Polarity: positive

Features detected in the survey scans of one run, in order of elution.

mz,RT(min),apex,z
850.550,7.68,1.5e4,1
835.658,7.68,1.3e4,-
798.547,7.68,1.1e4,-
766.566,7.68,1.1e4,-
794.502,7.68,1.1e4,1
189.163,7.68,1.0e4,-
175.147,7.68,9.8e3,-
193.158,7.68,9.4e3,-
437.193,7.68,9.3e3,1
782.851,7.68,9.1e3,-
344.241,7.68,8.9e3,1
149.132,7.68,8.3e3,-
776.508,7.68,8.1e3,1
147.116,7.68,7.8e3,-
312.197,7.68,7.5e3,-
207.175,7.68,7.4e3,-
259.242,7.68,7.3e3,1
179.143,7.68,7.3e3,-
163.147,7.68,7.3e3,-
816.591,7.68,7.0e3,1
341.160,7.68,6.9e3,-
360.220,7.68,6.7e3,-
558.353,7.68,6.3e3,-
723.505,7.68,6.3e3,-
614.452,7.68,6.0e3,1
627.537,7.68,5.5e3,-
221.224,7.68,5.5e3,-
119.084,7.68,4.7e3,-
616.469,7.68,4.5e3,-
679.507,7.68,4.5e3,-
709.368,7.68,4.4e3,-
876.576,7.68,4.4e3,1
325.212,7.69,3.6e4,1
768.585,7.69,3.5e4,1
700.488,7.69,2.9e4,1
393.199,7.69,1.3e4,-
820.507,7.69,1.3e4,1
790.559,7.69,1.1e4,-
536.368,7.69,1.0e4,-
896.533,7.69,9.9e3,1
639.387,7.69,9.4e3,1
846.523,7.69,9.2e3,1
461.188,7.69,7.7e3,-
836.612,7.69,7.5e3,1
724.506,7.69,6.6e3,-
741.538,7.69,6.6e3,-
666.477,7.69,5.8e3,-
614.443,7.69,5.5e3,-
105.069,7.69,5.3e3,-
383.278,7.69,5.2e3,-
795.498,7.69,5.0e3,-
744.488,7.69,5.0e3,-
742.555,7.69,5.0e3,-
303.219,7.69,5.0e3,-
826.536,7.69,4.6e3,-
616.460,7.69,4.5e3,-
335.166,7.69,2.3e4,1
361.234,7.69,1.9e4,-
707.378,7.69,1.0e4,-
872.535,7.69,7.3e3,1
395.349,7.69,6.2e3,1
844.522,7.69,6.0e3,-
870.515,7.69,5.7e3,1
405.260,7.71,3.0e4,-
626.396,7.71,5.7e3,-
247.241,7.71,5.0e3,-
265.250,7.71,1.3e4,-
357.300,7.71,1.2e4,1
445.334,7.71,5.0e3,-
339.287,7.72,2.4e4,1
537.338,7.72,2.9e4,1
389.301,7.72,4.8e3,-
261.130,7.73,7.7e3,-
133.063,7.73,4.4e3,-
415.233,7.73,7.8e3,1
582.367,7.73,7.5e3,-
353.265,7.74,1.0e4,-
709.496,7.74,4.8e3,-
125.084,7.74,1.3e4,-
624.312,7.74,5.7e3,-
713.442,7.75,5.3e3,-
867.544,7.76,4.7e3,-
565.314,7.76,6.0e3,1
166.105,7.77,5.7e3,-
788.611,7.77,1.8e4,-
583.324,7.77,8.7e3,-
445.334,7.77,4.8e3,-
125.082,7.78,1.6e4,-
369.337,7.78,8.1e3,-
516.385,7.78,4.5e3,-
210.127,7.79,1.6e4,1
492.344,7.79,1.1e4,-
554.319,7.79,1.0e4,1
512.503,7.79,3.4e4,1
623.314,7.79,2.3e4,1
236.070,7.79,5.1e3,-
280.095,7.79,4.8e3,-
256.263,7.80,5.2e3,-
574.384,7.80,2.4e4,1
762.589,7.80,6.4e3,-
375.225,7.81,3.5e4,1
484.473,7.81,2.6e4,1
387.183,7.81,1.0e4,1
744.568,7.81,4.4e3,-
247.241,7.82,1.4e4,1
400.302,7.82,4.3e3,1
414.268,7.82,4.3e3,-
580.334,7.82,1.4e4,-
104.106,7.82,9.1e3,-
441.250,7.82,8.5e3,1
624.317,7.82,5.5e3,-
515.309,7.82,4.8e3,-
362.237,7.82,4.3e3,-
518.359,7.83,1.1e4,-
395.349,7.83,7.6e3,1
813.686,7.83,4.8e3,-
578.415,7.84,3.4e4,1
601.400,7.84,5.1e3,-
363.182,7.84,2.4e4,-
494.315,7.84,9.9e3,-
600.398,7.85,1.7e4,1
351.226,7.85,1.2e4,1
165.990,7.85,1.2e4,-
365.178,7.85,1.0e4,1
867.535,7.85,4.8e3,-
345.212,7.85,4.7e3,-
794.592,7.85,4.7e3,-
726.514,7.85,2.8e4,-
766.564,7.85,5.9e3,-
236.070,7.85,5.8e3,-
142.987,7.86,6.1e3,-
645.296,7.86,6.0e3,-
305.155,7.86,4.4e3,-
371.101,7.87,3.0e4,1
355.069,7.87,2.5e4,1
91.505,7.87,1.7e4,-
539.347,7.87,1.0e4,1
575.105,7.87,6.1e3,1
248.055,7.87,4.8e3,-
69.994,7.88,5.0e3,-
548.293,7.88,4.8e3,-
217.104,7.88,8.9e3,-
856.578,7.89,4.5e3,-
166.104,7.90,7.1e3,-
100.510,7.90,6.0e3,-
762.608,7.90,5.5e3,-
99.513,7.90,1.4e4,-
726.523,7.91,2.4e4,-
516.388,7.91,5.7e3,-
145.953,7.91,4.8e3,-
141.983,7.91,3.7e4,-
489.359,7.92,8.8e3,-
98.961,7.92,1.9e4,-
143.959,7.92,1.0e4,-
167.985,7.92,4.7e3,-
565.362,7.93,2.1e4,1
472.362,7.93,8.9e3,-
762.590,7.93,5.1e3,-
605.555,7.93,4.6e3,-
140.996,7.94,1.4e4,-
328.320,7.94,4.7e3,-
100.957,7.94,7.6e3,-
215.092,7.94,4.4e3,-
111.020,7.95,5.5e3,-
220.023,7.95,4.4e3,-
125.084,7.95,1.9e4,-
184.985,7.95,1.6e4,-
229.139,7.95,8.9e3,-
667.557,7.95,7.6e3,1
867.539,7.95,6.1e3,-
584.362,7.95,4.9e3,1
384.307,7.95,4.6e3,-
428.332,7.96,9.9e3,-
186.980,7.96,6.5e3,-
538.333,7.96,1.8e4,-
533.386,7.96,1.4e4,-
217.104,7.96,1.0e4,-
562.387,7.96,8.6e3,1
560.413,7.96,4.6e3,1
605.548,7.96,4.4e3,-
604.434,7.97,7.9e3,1
166.106,7.97,7.1e3,-
422.300,7.98,6.0e3,-
498.488,7.99,5.7e3,1
626.401,8.00,6.9e3,-
488.357,8.00,3.7e4,-
768.576,8.00,1.4e4,-
564.339,8.00,1.1e4,1
125.985,8.01,3.2e4,-
256.260,8.01,1.1e4,-
393.205,8.01,9.6e3,-
387.198,8.01,9.3e3,1
371.223,8.01,5.6e3,-
315.266,8.01,5.4e3,-
389.198,8.02,3.5e4,1
496.376,8.02,1.6e4,-
678.504,8.02,1.2e4,1
518.356,8.02,1.0e4,1
445.229,8.02,7.7e3,-
466.531,8.02,4.6e3,1
540.533,8.02,2.8e4,1
748.525,8.02,8.8e3,-
759.568,8.02,6.4e3,-
813.676,8.02,4.9e3,-
757.553,8.03,2.7e4,-
229.139,8.03,8.6e3,-
422.303,8.03,6.8e3,-
142.987,8.03,5.3e3,-
788.614,8.03,2.0e4,-
560.405,8.03,6.7e3,-
704.528,8.04,3.5e4,1
218.151,8.04,4.8e3,-
194.153,8.05,1.9e4,-
522.386,8.05,8.5e3,-
762.586,8.05,6.2e3,-
111.091,8.05,4.8e3,-
220.023,8.05,4.6e3,-
702.563,8.06,1.1e4,-
544.369,8.06,4.4e3,-
184.073,8.07,1.5e4,-
641.130,8.07,6.2e3,1
564.441,8.07,6.1e3,-
400.305,8.07,4.7e3,-
744.556,8.08,6.1e3,-
395.219,8.08,2.8e4,-
586.420,8.08,5.4e3,1
393.221,8.08,4.5e3,1
397.216,8.09,9.8e3,1
393.215,8.09,5.1e3,1
794.512,8.10,5.9e3,-
236.070,8.11,7.1e3,-
718.535,8.11,5.1e3,-
546.390,8.12,2.4e4,1
359.240,8.12,7.8e3,-
125.086,8.12,1.6e4,-
568.371,8.13,1.3e4,1
236.073,8.13,6.6e3,-
339.182,8.13,1.7e4,1
681.574,8.13,1.6e4,1
702.558,8.13,1.2e4,-
798.544,8.13,6.2e3,-
795.509,8.13,5.1e3,-
856.573,8.14,3.0e4,1
740.522,8.14,2.6e4,1
380.208,8.14,2.0e4,-
834.598,8.14,1.3e4,-
850.551,8.14,1.3e4,1
770.503,8.14,1.2e4,1
301.074,8.14,1.2e4,1
792.564,8.14,1.1e4,-
816.590,8.14,9.4e3,1
898.548,8.14,8.5e3,1
826.534,8.14,8.1e3,1
378.209,8.14,7.9e3,-
896.536,8.14,7.5e3,1
382.204,8.14,7.1e3,-
327.225,8.14,6.8e3,-
437.193,8.14,6.8e3,-
247.241,8.14,6.7e3,-
283.265,8.14,5.7e3,-
362.239,8.14,4.5e3,-
638.452,8.14,4.3e3,-
581.363,8.14,3.5e4,1
405.260,8.14,3.5e4,-
804.834,8.14,2.5e4,1
820.518,8.14,2.3e4,1
872.534,8.14,2.2e4,1
413.265,8.14,2.1e4,1
782.851,8.14,1.9e4,1
846.526,8.14,1.3e4,1
835.660,8.14,1.3e4,-
745.476,8.14,1.1e4,1
714.502,8.14,9.2e3,1
836.610,8.14,8.6e3,-
713.442,8.14,7.0e3,-
495.242,8.14,6.4e3,-
742.540,8.14,5.9e3,-
870.515,8.14,5.2e3,1
337.103,8.14,5.1e3,-
840.578,8.14,5.1e3,-
878.577,8.14,4.5e3,1
625.390,8.15,2.4e4,1
494.316,8.15,1.2e4,-
651.562,8.15,1.2e4,1
814.570,8.15,1.1e4,1
666.476,8.15,7.2e3,1
776.509,8.15,7.1e3,1
220.023,8.15,5.2e3,-
889.522,8.15,9.1e3,1
349.182,8.15,5.2e3,-
158.153,8.15,5.1e3,-
701.556,8.16,2.8e4,-
512.503,8.17,1.5e4,1
719.626,8.17,7.0e3,1
136.021,8.17,6.9e3,-
473.262,8.17,6.1e3,1
197.172,8.19,2.4e4,-
678.503,8.19,8.6e3,-
718.538,8.20,5.6e3,-
310.310,8.21,3.3e4,1
494.565,8.21,1.2e4,1
744.564,8.21,8.4e3,-
351.286,8.21,6.8e3,1
218.151,8.21,4.4e3,-
473.298,8.23,2.9e4,1
451.316,8.23,1.6e4,1
383.202,8.23,1.3e4,-
220.023,8.23,5.9e3,-
787.600,8.23,4.6e3,-
229.142,8.24,9.1e3,-
220.026,8.24,5.2e3,-
247.167,8.25,4.9e3,-
548.376,8.25,4.6e3,-
560.404,8.26,4.4e3,-
163.097,8.27,4.6e3,-
610.576,8.28,5.3e3,1
217.104,8.28,1.0e4,-
354.284,8.28,8.0e3,-
336.324,8.29,1.4e4,1
516.384,8.29,5.9e3,-
856.575,8.29,4.5e3,-
236.070,8.30,7.4e3,-
280.095,8.30,4.8e3,-
568.425,8.30,1.4e4,1
428.335,8.30,8.8e3,1
220.023,8.31,5.7e3,-
359.240,8.31,8.9e3,-
189.113,8.31,4.8e3,-
788.607,8.32,9.4e3,-
162.103,8.33,4.6e3,-
357.137,8.34,8.6e3,-
247.163,8.34,5.8e3,-
889.520,8.34,5.7e3,-
248.055,8.34,4.8e3,-
236.073,8.34,7.0e3,-
229.139,8.35,1.0e4,-
405.260,8.36,3.0e4,-
341.302,8.36,8.4e3,1
236.070,8.36,7.6e3,-
312.090,8.37,7.0e3,1
768.575,8.37,4.6e3,-
633.149,8.38,1.9e4,1
371.097,8.38,8.3e3,1
685.433,8.39,1.7e4,1
425.213,8.39,1.1e4,-
371.102,8.39,9.0e3,-
355.071,8.39,8.8e3,-
708.505,8.40,2.7e4,1
406.264,8.40,7.3e3,-
788.622,8.40,7.5e3,-
538.340,8.40,6.3e3,1
663.452,8.41,2.7e4,-
229.142,8.41,1.0e4,-
522.596,8.41,1.4e4,1
149.082,8.43,6.2e3,-
110.071,8.43,8.4e3,-
776.582,8.44,6.3e3,1
280.098,8.45,4.5e3,-
737.513,8.46,6.0e3,1
261.130,8.47,1.1e4,-
567.377,8.47,4.9e3,1
688.532,8.48,2.1e4,1
693.492,8.48,1.1e4,1
217.107,8.49,1.1e4,-
644.508,8.50,2.4e4,1
649.462,8.50,1.9e4,1
162.100,8.50,4.3e3,-
220.023,8.50,6.3e3,-
209.200,8.51,2.2e4,-
284.292,8.51,2.0e4,-
332.331,8.51,1.9e4,-
312.326,8.51,1.3e4,-
280.095,8.51,1.0e4,-
241.882,8.51,9.3e3,-
167.992,8.51,7.2e3,-
366.371,8.51,6.8e3,-
212.070,8.51,6.4e3,-
605.436,8.51,3.1e4,1
828.544,8.51,9.3e3,-
236.073,8.51,6.7e3,-
561.412,8.52,3.8e4,1
600.482,8.52,2.6e4,1
556.456,8.52,2.2e4,1
229.139,8.52,1.2e4,-
427.304,8.52,7.4e3,-
517.386,8.52,3.0e4,1
473.361,8.52,1.2e4,1
512.429,8.52,9.4e3,1
540.462,8.53,8.2e3,1
766.566,8.54,4.6e3,-
236.070,8.54,6.9e3,-
785.584,8.55,1.0e4,-
405.261,8.56,2.1e4,-
810.597,8.57,7.4e3,-
755.536,8.57,7.3e3,-
625.389,8.57,6.8e3,1
165.113,8.58,5.2e3,-
217.104,8.58,1.1e4,-
166.106,8.58,8.5e3,-
413.474,8.59,2.5e4,1
